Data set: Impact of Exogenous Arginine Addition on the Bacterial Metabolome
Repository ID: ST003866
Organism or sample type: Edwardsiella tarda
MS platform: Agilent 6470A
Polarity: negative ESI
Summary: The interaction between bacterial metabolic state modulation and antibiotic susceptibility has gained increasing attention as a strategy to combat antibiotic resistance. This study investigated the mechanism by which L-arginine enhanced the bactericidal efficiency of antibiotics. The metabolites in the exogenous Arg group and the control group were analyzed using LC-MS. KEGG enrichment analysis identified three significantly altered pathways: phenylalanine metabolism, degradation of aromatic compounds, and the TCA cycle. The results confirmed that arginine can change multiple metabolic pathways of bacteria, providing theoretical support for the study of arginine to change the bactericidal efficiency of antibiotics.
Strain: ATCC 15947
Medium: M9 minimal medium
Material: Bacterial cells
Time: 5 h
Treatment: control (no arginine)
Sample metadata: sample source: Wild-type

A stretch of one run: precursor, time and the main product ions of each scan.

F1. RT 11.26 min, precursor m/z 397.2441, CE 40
mass_to_charge = [90.9323, 115.9197, 146.9228, 192.9282, 227.2022, 283.2637, 339.2387, 341.2540, 369.2483, 397.2439]
I = [18, 11, 10, 15, 10, 18, 17, 50, 47, 100]

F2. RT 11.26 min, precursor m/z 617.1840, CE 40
mass_to_charge = [88.1165, 118.9647, 146.9601, 152.9950, 174.9552, 242.9430, 383.2133, 413.2211, 481.2101, 515.1370]
I = [7, 11, 48, 14, 72, 23, 7, 100, 20, 8]

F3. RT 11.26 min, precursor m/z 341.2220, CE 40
mass_to_charge = [69.0076, 75.0074, 216.9894, 236.9947, 283.2643, 292.2581, 341.2226]
I = [5, 5, 16, 9, 41, 6, 100]

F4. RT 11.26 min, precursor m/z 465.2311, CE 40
mass_to_charge = [78.9578, 130.9827, 158.9780, 196.0388, 267.2327, 268.2360, 283.2654, 341.2557, 369.2498, 397.2443]
I = [14, 7, 8, 5, 35, 100, 5, 6, 11, 21]

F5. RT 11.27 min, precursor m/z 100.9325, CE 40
mass_to_charge = [85.9997, 100.9323]
I = [2, 100]

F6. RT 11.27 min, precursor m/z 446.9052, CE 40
mass_to_charge = [118.9650, 133.0560, 146.9599, 174.9550, 217.8230, 228.9902, 242.9433, 310.9311]
I = [4, 2, 43, 100, 28, 2, 43, 6]

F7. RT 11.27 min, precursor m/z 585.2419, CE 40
mass_to_charge = [78.9579, 110.9840, 112.9840, 130.9427, 152.9947, 167.0108, 174.9549, 281.2484, 449.2677, 517.2541]
I = [13, 6, 7, 6, 7, 9, 8, 100, 53, 15]

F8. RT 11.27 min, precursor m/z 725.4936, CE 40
mass_to_charge = [112.9843, 115.9196, 130.9427, 180.9718, 248.9597, 283.2638, 316.9474, 351.2511, 384.9350, 589.5195]
I = [100, 10, 8, 7, 34, 63, 36, 59, 16, 10]

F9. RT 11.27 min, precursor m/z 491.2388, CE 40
mass_to_charge = [78.9579, 116.9271, 152.9945, 227.2014, 229.9748, 253.2165, 255.2326, 267.2336, 295.2644, 423.2488]
I = [19, 53, 14, 18, 6, 11, 100, 27, 9, 45]

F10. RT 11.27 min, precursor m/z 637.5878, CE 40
mass_to_charge = [78.9576, 119.0474, 152.9956, 286.6834, 429.9235, 593.2587]
I = [100, 41, 77, 40, 52, 49]

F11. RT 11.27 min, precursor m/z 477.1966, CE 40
mass_to_charge = [51.9364, 56.9746, 78.9577, 102.0335, 102.9556, 210.2247, 281.2473, 283.2653, 341.2209]
I = [12, 11, 12, 12, 77, 12, 100, 13, 26]

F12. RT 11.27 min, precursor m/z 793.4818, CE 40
mass_to_charge = [112.9843, 130.9433, 180.9718, 248.9591, 283.2639, 316.9476, 351.2511, 384.9366, 452.9285, 589.5218]
I = [100, 5, 8, 21, 71, 27, 56, 14, 6, 10]

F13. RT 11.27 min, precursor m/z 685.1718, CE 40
mass_to_charge = [118.9656, 146.9597, 174.9553, 224.8406, 224.8627, 242.9426, 366.1963, 412.8817, 413.2211, 481.2104]
I = [13, 57, 100, 14, 16, 35, 12, 13, 91, 43]

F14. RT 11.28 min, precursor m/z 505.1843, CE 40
mass_to_charge = [78.9579, 100.9324, 115.9194, 130.9429, 164.9265, 253.2188, 267.2325, 268.2368, 269.2392, 437.2579]
I = [15, 33, 100, 100, 26, 13, 41, 22, 47, 41]

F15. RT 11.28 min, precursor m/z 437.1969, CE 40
mass_to_charge = [78.9579, 100.9323, 110.9838, 115.9193, 130.9431, 218.9487, 267.2327, 268.2364, 269.2108, 269.2412]
I = [18, 11, 11, 45, 33, 14, 51, 49, 26, 100]

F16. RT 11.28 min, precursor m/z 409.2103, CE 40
mass_to_charge = [78.9578, 102.9560, 152.9949, 217.7635, 241.1798, 241.2171, 283.2647, 307.8554, 341.2211, 370.4446]
I = [17, 36, 19, 100, 11, 17, 10, 9, 25, 7]

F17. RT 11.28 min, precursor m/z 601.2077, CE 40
mass_to_charge = [78.9577, 130.9821, 158.9777, 217.7460, 226.9656, 267.2331, 341.2518, 369.2486, 397.2455, 465.2304]
I = [24, 41, 79, 48, 38, 24, 24, 43, 100, 43]

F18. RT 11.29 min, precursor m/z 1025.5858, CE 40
mass_to_charge = [78.9578, 96.9684, 152.9948, 174.9544, 221.8433, 267.2327, 421.2356, 560.2993, 561.3022, 1025.5880]
I = [64, 6, 100, 4, 3, 57, 2, 28, 2, 31]

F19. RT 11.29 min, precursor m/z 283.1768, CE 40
mass_to_charge = [70.8144, 217.6645]
I = [93, 100]

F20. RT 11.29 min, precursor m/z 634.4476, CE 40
mass_to_charge = [78.9576, 158.9775, 219.8157, 219.8416, 226.9662, 227.2011, 228.2045, 255.2324, 256.2360, 634.4495]
I = [16, 10, 7, 19, 6, 100, 16, 7, 4, 12]

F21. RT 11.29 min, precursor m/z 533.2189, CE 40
mass_to_charge = [78.9579, 115.9197, 130.9823, 158.9778, 218.0547, 267.2327, 268.2372, 369.2502, 397.2444, 465.2878]
I = [37, 19, 29, 43, 35, 50, 100, 36, 73, 60]

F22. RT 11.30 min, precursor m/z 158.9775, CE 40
mass_to_charge = [70.9976, 86.9925, 99.9243, 102.9874, 114.9874, 115.9193, 130.9825, 131.9833, 144.9980, 158.9771]
I = [8, 14, 3, 39, 8, 4, 100, 4, 2, 6]

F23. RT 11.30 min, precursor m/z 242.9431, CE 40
mass_to_charge = [118.9650, 146.9601, 160.9761, 174.9552]
I = [19, 74, 3, 100]

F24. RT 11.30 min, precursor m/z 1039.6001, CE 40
mass_to_charge = [78.9577, 96.9685, 152.9947, 219.9958, 267.2325, 268.2374, 280.8012, 574.3068, 1007.5745, 1008.5862]
I = [85, 10, 100, 18, 65, 5, 4, 4, 46, 5]

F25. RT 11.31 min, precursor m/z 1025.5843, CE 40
mass_to_charge = [78.9577, 96.9683, 152.9947, 174.9547, 267.2325, 421.2346, 560.2985, 561.3036, 603.3423, 1025.5863]
I = [68, 6, 100, 4, 62, 3, 31, 2, 3, 35]

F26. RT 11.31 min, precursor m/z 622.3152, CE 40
mass_to_charge = [78.9577, 112.9845, 152.9947, 180.9733, 219.1068, 267.2325, 283.2645, 351.2526, 354.0755, 622.3137]
I = [43, 25, 100, 5, 23, 21, 17, 10, 13, 36]

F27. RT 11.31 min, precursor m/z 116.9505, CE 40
mass_to_charge = [99.9245, 100.9247, 101.9231]
I = [100, 26, 3]

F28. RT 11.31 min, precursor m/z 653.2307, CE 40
mass_to_charge = [78.9577, 112.9843, 126.1591, 167.0098, 174.9548, 281.2482, 328.9951, 449.2694, 517.2530, 530.3923]
I = [28, 36, 18, 18, 21, 100, 35, 57, 38, 16]

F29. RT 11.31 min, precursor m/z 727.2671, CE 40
mass_to_charge = [78.9578, 87.9018, 112.9843, 152.9950, 295.2636, 451.0640, 523.3033, 591.2872, 692.9208, 694.0513]
I = [13, 8, 14, 17, 100, 8, 59, 8, 8, 8]

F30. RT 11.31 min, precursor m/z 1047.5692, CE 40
mass_to_charge = [78.9578, 96.9686, 112.9841, 152.9947, 196.0377, 224.8542, 267.2328, 268.2361, 560.3002, 1047.5701]
I = [59, 6, 7, 100, 5, 5, 80, 5, 7, 45]

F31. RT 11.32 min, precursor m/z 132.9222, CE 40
mass_to_charge = [100.9323, 102.9306, 115.9196, 115.9446, 116.9195, 117.9171, 132.9223]
I = [6, 1, 100, 1, 9, 6, 10]

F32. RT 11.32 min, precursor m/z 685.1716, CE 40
mass_to_charge = [112.9842, 146.9600, 174.9549, 217.7576, 242.9430, 274.0654, 413.2219, 469.7660, 481.2110, 662.1500]
I = [14, 57, 100, 69, 28, 12, 70, 13, 37, 14]

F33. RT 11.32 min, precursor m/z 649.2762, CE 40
mass_to_charge = [78.9577, 79.0516, 104.9525, 112.9842, 152.9947, 171.0051, 240.9301, 295.2633, 308.9155, 649.2733]
I = [100, 11, 26, 18, 66, 38, 14, 13, 14, 30]

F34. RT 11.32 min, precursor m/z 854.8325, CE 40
mass_to_charge = [96.0366, 112.9846, 146.9605, 174.9551, 224.8472, 242.9432, 310.9301, 378.9174, 446.9109, 597.6736]
I = [7, 12, 26, 100, 12, 17, 19, 33, 14, 7]

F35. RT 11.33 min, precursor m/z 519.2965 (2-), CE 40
mass_to_charge = [78.9578, 110.9745, 152.9949, 167.0109, 220.9190, 267.2329, 268.2359, 451.2701, 519.3002, 771.3658]
I = [22, 6, 36, 5, 6, 100, 10, 8, 16, 14]

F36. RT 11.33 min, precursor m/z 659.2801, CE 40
mass_to_charge = [78.9579, 92.9908, 112.9845, 115.9203, 152.9949, 186.8587, 267.2300, 295.2635, 346.3748, 523.3034]
I = [13, 4, 11, 4, 18, 4, 5, 100, 4, 69]

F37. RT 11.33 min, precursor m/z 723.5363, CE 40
mass_to_charge = [78.9577, 100.9322, 112.9843, 115.0481, 115.9194, 130.9429, 221.0311, 232.9422, 283.2597, 565.7501]
I = [4, 20, 9, 5, 100, 32, 15, 5, 5, 5]

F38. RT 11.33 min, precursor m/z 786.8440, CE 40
mass_to_charge = [78.9577, 146.9603, 174.9552, 242.9422, 310.9317, 336.3253, 378.9190, 446.9083, 581.9418, 743.7631]
I = [5, 38, 100, 27, 18, 5, 31, 8, 5, 5]

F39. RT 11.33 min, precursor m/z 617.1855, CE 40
mass_to_charge = [78.9581, 118.9649, 146.9600, 152.9953, 174.9550, 218.1871, 218.2132, 242.9428, 413.2225, 481.2109]
I = [19, 19, 57, 14, 90, 29, 85, 17, 100, 28]

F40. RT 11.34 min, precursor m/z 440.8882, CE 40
mass_to_charge = [118.9648, 146.9599, 174.9552, 217.8429, 217.8694, 236.9472, 260.8821, 304.9133, 332.9937]
I = [5, 55, 100, 10, 43, 8, 4, 92, 4]

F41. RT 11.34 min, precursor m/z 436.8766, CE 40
mass_to_charge = [78.9578, 110.9839, 164.9258, 167.0106, 168.0140, 185.0206, 267.2327, 268.2363, 269.2101, 269.2408]
I = [9, 7, 2, 6, 2, 3, 28, 100, 1, 7]

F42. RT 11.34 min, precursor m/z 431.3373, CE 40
mass_to_charge = [114.9877, 130.9824, 158.9775, 159.9782, 164.9266, 218.7451, 218.7831, 226.9653, 294.8845, 294.9531]
I = [21, 50, 100, 11, 8, 15, 9, 62, 9, 9]

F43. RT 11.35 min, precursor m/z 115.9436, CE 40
mass_to_charge = [99.9246, 100.9245, 115.9405]
I = [100, 5, 4]

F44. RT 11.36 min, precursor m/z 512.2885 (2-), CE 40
mass_to_charge = [78.9577, 152.9948, 196.0376, 267.2328, 268.2361, 512.2881, 560.2979, 603.3422, 757.3442, 758.3442]
I = [11, 28, 2, 100, 9, 22, 2, 6, 12, 2]

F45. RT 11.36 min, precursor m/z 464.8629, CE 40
mass_to_charge = [78.9577, 115.9193, 140.0105, 152.9951, 196.0371, 214.0481, 217.7685, 260.9018, 267.2329, 268.2363]
I = [11, 2, 4, 1, 6, 2, 3, 2, 100, 9]

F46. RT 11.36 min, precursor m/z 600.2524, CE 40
mass_to_charge = [78.9578, 115.9194, 152.9945, 217.8992, 217.9266, 267.2330, 279.2326, 328.8894, 464.2787, 532.2664]
I = [30, 15, 25, 45, 31, 100, 25, 14, 45, 15]

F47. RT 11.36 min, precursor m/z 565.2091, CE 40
mass_to_charge = [78.9576, 110.9835, 136.9319, 159.1020, 164.9260, 167.0105, 267.2284, 268.9741, 387.1626, 519.2043]
I = [100, 39, 25, 46, 66, 57, 19, 51, 60, 92]

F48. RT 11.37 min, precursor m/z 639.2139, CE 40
mass_to_charge = [78.9578, 112.9844, 146.9599, 174.9549, 218.8293, 267.2326, 304.9134, 434.8694, 435.2507, 503.2365]
I = [15, 15, 26, 46, 26, 100, 21, 38, 50, 30]

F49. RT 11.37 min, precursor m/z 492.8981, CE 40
mass_to_charge = [78.9578, 152.9948, 174.9551, 217.8887, 227.2011, 267.2327, 268.2351, 288.9361, 295.2636, 424.2461]
I = [39, 34, 22, 21, 49, 100, 14, 30, 50, 21]

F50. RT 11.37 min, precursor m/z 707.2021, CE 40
mass_to_charge = [78.9577, 112.9846, 146.9601, 174.9549, 224.8486, 267.2326, 304.9134, 434.8721, 435.2545, 503.2399]
I = [15, 41, 42, 76, 19, 100, 45, 53, 22, 37]

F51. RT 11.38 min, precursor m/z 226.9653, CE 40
mass_to_charge = [70.9976, 86.9925, 102.9874, 114.9874, 130.9824, 131.9836, 144.9979, 158.9775, 159.9788, 162.9982]
I = [7, 13, 16, 16, 90, 4, 2, 100, 5, 2]

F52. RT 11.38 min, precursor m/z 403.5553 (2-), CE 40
mass_to_charge = [78.9578, 100.9323, 115.9195, 130.9430, 134.0462, 152.9946, 198.9314, 218.4199, 218.4469, 267.2328]
I = [94, 16, 37, 60, 31, 15, 23, 11, 14, 100]

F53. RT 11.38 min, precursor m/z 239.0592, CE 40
mass_to_charge = [59.0148, 74.9895, 91.0209, 102.9556, 112.9842, 149.0078, 223.0028, 223.0278, 224.0277, 229.9569]
I = [2, 8, 7, 62, 7, 2, 5, 100, 3, 2]

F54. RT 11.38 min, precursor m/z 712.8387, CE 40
mass_to_charge = [78.9579, 130.9653, 146.9601, 152.9947, 174.9550, 236.9493, 304.0379, 304.9135, 372.9001, 440.8869]
I = [10, 3, 51, 9, 100, 5, 3, 88, 23, 18]

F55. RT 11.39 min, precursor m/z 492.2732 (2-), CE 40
mass_to_charge = [78.9577, 152.9949, 174.9549, 219.5241, 227.2010, 267.2326, 288.9355, 295.2639, 424.2484, 492.2771]
I = [28, 32, 16, 19, 67, 100, 18, 69, 37, 54]

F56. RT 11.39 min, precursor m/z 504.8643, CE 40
mass_to_charge = [78.9577, 136.9313, 164.9262, 167.0103, 174.9550, 218.2195, 232.9142, 267.2325, 268.2361, 436.2543]
I = [16, 9, 28, 9, 20, 26, 11, 40, 100, 55]

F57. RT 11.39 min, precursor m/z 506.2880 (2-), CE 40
mass_to_charge = [78.9578, 152.9948, 166.9225, 218.2588, 253.2164, 255.2324, 267.2327, 268.2347, 295.2628, 506.2895]
I = [32, 61, 17, 63, 16, 66, 100, 20, 15, 46]

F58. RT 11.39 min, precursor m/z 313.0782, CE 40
mass_to_charge = [74.9898, 91.0207, 93.0001, 100.9322, 115.9193, 130.9430, 146.9597, 152.9941, 174.9546, 176.9618]
I = [27, 100, 10, 13, 58, 32, 32, 10, 39, 36]

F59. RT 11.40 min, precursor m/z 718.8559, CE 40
mass_to_charge = [112.9835, 124.9736, 130.9435, 146.9599, 174.9550, 242.9432, 310.9300, 378.9174, 446.9066, 513.4938]
I = [4, 3, 3, 38, 100, 26, 24, 26, 6, 2]

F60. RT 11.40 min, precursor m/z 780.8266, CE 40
mass_to_charge = [146.9601, 150.1105, 152.9948, 174.9552, 242.9431, 304.9135, 372.9000, 440.8869, 508.8772]
I = [43, 4, 6, 100, 6, 75, 23, 25, 8]

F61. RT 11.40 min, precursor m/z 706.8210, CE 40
mass_to_charge = [112.9841, 146.9601, 174.9551, 220.0772, 220.1019, 267.2325, 304.9134, 434.8711, 502.8572, 503.2363]
I = [17, 59, 100, 14, 16, 39, 53, 54, 13, 9]

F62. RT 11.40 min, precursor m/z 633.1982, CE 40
mass_to_charge = [78.9578, 146.9603, 164.9265, 167.0105, 174.9551, 227.2015, 255.2333, 304.9109, 387.1618, 519.2046]
I = [47, 32, 24, 26, 34, 100, 29, 21, 15, 39]

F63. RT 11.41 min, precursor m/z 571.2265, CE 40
mass_to_charge = [78.9578, 146.9598, 167.0103, 174.9552, 219.1042, 267.2327, 304.9134, 434.8710, 435.2509, 503.2354]
I = [9, 53, 8, 100, 20, 96, 54, 49, 45, 23]

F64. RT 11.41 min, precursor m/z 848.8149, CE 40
mass_to_charge = [146.9600, 174.9550, 218.9017, 218.9278, 304.9131, 372.9026, 437.3448, 440.8894, 508.8757, 700.5528]
I = [45, 100, 29, 13, 65, 21, 5, 28, 16, 6]

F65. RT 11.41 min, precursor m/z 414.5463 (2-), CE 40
mass_to_charge = [78.9578, 120.9608, 148.9557, 174.9547, 218.0547, 218.0817, 222.9248, 250.9180, 278.9142, 303.4420]
I = [99, 14, 58, 22, 31, 48, 11, 23, 100, 9]

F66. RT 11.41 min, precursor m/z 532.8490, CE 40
mass_to_charge = [78.9577, 115.9196, 196.0372, 217.7934, 260.9016, 267.2326, 268.2352, 328.8909, 464.2774, 465.2833]
I = [23, 10, 8, 14, 9, 100, 10, 7, 52, 11]

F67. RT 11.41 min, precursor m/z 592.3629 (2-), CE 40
mass_to_charge = [146.9605, 152.9948, 174.9553, 219.7737, 279.2324, 280.2365, 295.2633, 296.2672, 524.3078, 592.3640]
I = [11, 54, 22, 16, 100, 12, 21, 45, 47, 13]

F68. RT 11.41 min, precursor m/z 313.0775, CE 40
mass_to_charge = [74.9896, 91.0207, 100.9327, 115.9194, 130.9429, 146.9599, 148.9656, 174.9547, 176.9612, 220.1116]
I = [26, 100, 11, 55, 29, 42, 10, 48, 49, 11]

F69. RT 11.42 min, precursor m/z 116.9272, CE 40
mass_to_charge = [99.9245, 100.9246, 101.9230, 116.9276]
I = [19, 5, 1, 100]

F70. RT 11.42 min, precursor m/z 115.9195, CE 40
mass_to_charge = [99.9245, 100.9246, 115.9196]
I = [27, 1, 100]

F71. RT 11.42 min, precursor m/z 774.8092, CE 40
mass_to_charge = [78.9573, 146.9599, 174.9551, 217.8387, 217.8658, 267.2321, 304.9137, 434.8690, 502.8609, 739.1201]
I = [6, 37, 100, 33, 29, 9, 49, 44, 17, 7]

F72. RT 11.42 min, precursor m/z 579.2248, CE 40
mass_to_charge = [78.9576, 102.9556, 146.9603, 164.9263, 174.9547, 268.9738, 304.9149, 306.9157, 401.1777, 533.2191]
I = [100, 51, 46, 48, 77, 34, 30, 63, 32, 85]

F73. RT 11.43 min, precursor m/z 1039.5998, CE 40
mass_to_charge = [78.9578, 96.9685, 152.9946, 174.9554, 223.0412, 267.2324, 268.2378, 304.9151, 1007.5721, 1008.5778]
I = [94, 7, 100, 11, 7, 67, 4, 6, 45, 6]

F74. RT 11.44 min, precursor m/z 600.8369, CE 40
mass_to_charge = [78.9578, 115.9194, 130.9429, 152.9945, 164.9258, 217.7608, 267.2324, 279.2320, 464.2810, 533.2203]
I = [98, 34, 29, 57, 31, 52, 100, 66, 47, 39]

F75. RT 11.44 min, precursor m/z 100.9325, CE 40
mass_to_charge = [68.9968, 82.9705, 83.9295, 85.9996, 100.9323]
I = [1, 1, 1, 2, 100]

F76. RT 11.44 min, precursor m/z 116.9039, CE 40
mass_to_charge = [99.9246, 100.9246]
I = [100, 24]

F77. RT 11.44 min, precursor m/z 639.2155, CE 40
mass_to_charge = [112.9844, 118.9652, 146.9600, 167.0104, 174.9551, 267.2332, 304.9135, 434.8714, 435.2529, 503.2368]
I = [3, 4, 53, 3, 100, 16, 50, 72, 7, 5]

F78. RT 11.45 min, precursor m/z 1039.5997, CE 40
mass_to_charge = [78.9577, 96.9684, 146.9608, 152.9947, 174.9556, 224.8515, 267.2326, 268.2390, 304.9127, 1007.5740]
I = [81, 9, 6, 100, 12, 5, 63, 5, 6, 45]

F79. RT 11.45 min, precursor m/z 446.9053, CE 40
mass_to_charge = [118.9650, 146.9601, 160.9759, 174.9552, 174.9919, 218.1044, 218.1307, 242.9431, 242.9717, 310.9306]
I = [4, 49, 2, 100, 1, 2, 4, 44, 1, 6]

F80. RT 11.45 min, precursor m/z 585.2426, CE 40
mass_to_charge = [78.9577, 110.9840, 146.9602, 152.9942, 167.0101, 174.9551, 218.2701, 281.2481, 449.2673, 517.2533]
I = [36, 10, 17, 34, 19, 33, 64, 100, 64, 30]

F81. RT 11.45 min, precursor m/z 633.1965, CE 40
mass_to_charge = [78.9578, 146.9600, 164.9260, 167.0111, 174.9551, 217.9697, 227.2012, 304.9126, 434.8711, 519.2035]
I = [42, 70, 22, 32, 100, 55, 52, 48, 44, 43]

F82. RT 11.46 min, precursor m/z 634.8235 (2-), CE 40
mass_to_charge = [146.9603, 152.9947, 164.9260, 174.9552, 217.6591, 227.2007, 294.8839, 304.9128, 430.8600, 520.2087]
I = [35, 100, 74, 87, 33, 83, 45, 68, 31, 31]

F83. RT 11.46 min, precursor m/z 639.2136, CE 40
mass_to_charge = [118.9649, 146.9600, 174.9551, 267.2318, 304.9133, 434.8713, 435.2484, 435.8756, 502.8628, 503.2373]
I = [4, 48, 100, 12, 49, 67, 6, 3, 5, 4]

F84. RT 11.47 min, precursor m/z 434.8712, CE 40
mass_to_charge = [78.9577, 110.9839, 146.9600, 167.0104, 174.9550, 185.0215, 267.2328, 267.3017, 304.9136]
I = [6, 5, 7, 5, 9, 2, 100, 1, 9]

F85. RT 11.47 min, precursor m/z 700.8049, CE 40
mass_to_charge = [78.9575, 146.9600, 152.9945, 164.9255, 174.9552, 218.0707, 304.9133, 434.8716, 564.8300, 587.1917]
I = [7, 49, 5, 7, 100, 49, 40, 32, 24, 9]

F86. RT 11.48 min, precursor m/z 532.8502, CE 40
mass_to_charge = [78.9577, 115.9192, 167.0105, 196.0375, 218.0668, 267.2327, 268.2359, 401.1773, 464.2768, 465.2822]
I = [29, 10, 8, 9, 7, 100, 13, 8, 50, 8]

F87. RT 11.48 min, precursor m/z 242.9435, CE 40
mass_to_charge = [118.9650, 146.9601, 146.9878, 160.9757, 174.9093, 174.9552, 174.9911]
I = [18, 76, 1, 3, 1, 100, 1]

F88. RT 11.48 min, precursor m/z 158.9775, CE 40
mass_to_charge = [70.9976, 86.9925, 99.9245, 102.9874, 114.9874, 115.9192, 130.9825, 131.9834, 144.9983, 158.9774]
I = [7, 14, 4, 39, 7, 2, 100, 4, 2, 6]

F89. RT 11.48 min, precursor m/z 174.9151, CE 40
mass_to_charge = [102.9698, 118.9650, 132.9808, 146.9603, 146.9896, 160.9756]
I = [1, 34, 1, 100, 1, 4]

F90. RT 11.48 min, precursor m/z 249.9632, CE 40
mass_to_charge = [68.8791, 79.9559, 112.9845, 113.9877, 115.9185, 118.8982, 218.2288]
I = [8, 14, 63, 58, 9, 11, 100]

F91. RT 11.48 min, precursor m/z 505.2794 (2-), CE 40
mass_to_charge = [78.9576, 146.9598, 152.9945, 164.9263, 174.9552, 253.2171, 267.2326, 269.2385, 436.8739, 437.2568]
I = [48, 46, 35, 93, 100, 42, 82, 30, 25, 34]

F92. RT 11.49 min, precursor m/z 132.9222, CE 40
mass_to_charge = [99.9245, 100.9322, 102.9304, 115.9195, 115.9451, 116.9194, 117.9169, 132.9222]
I = [1, 6, 1, 100, 1, 9, 5, 11]

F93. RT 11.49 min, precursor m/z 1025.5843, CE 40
mass_to_charge = [78.9578, 96.9683, 152.9947, 171.0048, 174.9548, 267.2327, 268.2351, 560.2986, 603.3420, 1025.5870]
I = [71, 6, 100, 3, 3, 60, 4, 26, 3, 30]

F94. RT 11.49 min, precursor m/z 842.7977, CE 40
mass_to_charge = [146.9601, 168.0145, 174.9552, 304.9131, 327.0342, 403.2885, 434.8717, 502.8584, 570.8498]
I = [55, 5, 100, 67, 5, 5, 45, 34, 11]

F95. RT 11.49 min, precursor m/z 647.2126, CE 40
mass_to_charge = [78.9578, 146.9598, 152.9948, 164.9249, 167.0104, 174.9551, 220.0868, 304.9124, 306.9164, 533.2222]
I = [73, 48, 21, 21, 27, 100, 90, 36, 42, 40]

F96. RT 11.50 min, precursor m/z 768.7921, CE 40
mass_to_charge = [78.9578, 118.9646, 146.9600, 164.9264, 174.9552, 265.8843, 304.8770, 304.9135, 434.8714, 564.8281]
I = [5, 5, 50, 5, 100, 5, 6, 58, 19, 31]

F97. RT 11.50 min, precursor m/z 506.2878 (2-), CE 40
mass_to_charge = [78.9576, 146.9599, 152.9950, 174.9544, 219.6603, 253.2178, 255.2330, 267.2324, 268.2370, 506.2891]
I = [36, 18, 51, 31, 26, 17, 53, 100, 16, 55]

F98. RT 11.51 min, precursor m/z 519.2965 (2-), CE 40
mass_to_charge = [78.9578, 110.9840, 152.9947, 167.0103, 174.9546, 267.2325, 304.9132, 387.1614, 519.2966, 771.3592]
I = [61, 19, 36, 39, 18, 100, 16, 36, 19, 16]

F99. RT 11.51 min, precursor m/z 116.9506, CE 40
mass_to_charge = [99.9245, 100.9246, 116.9541]
I = [100, 28, 5]

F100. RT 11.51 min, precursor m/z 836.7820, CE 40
mass_to_charge = [70.0340, 82.8775, 118.9650, 146.9602, 174.9551, 304.9130, 399.6527, 434.8730, 532.5554, 564.8302]
I = [6, 4, 7, 49, 100, 61, 5, 15, 5, 27]
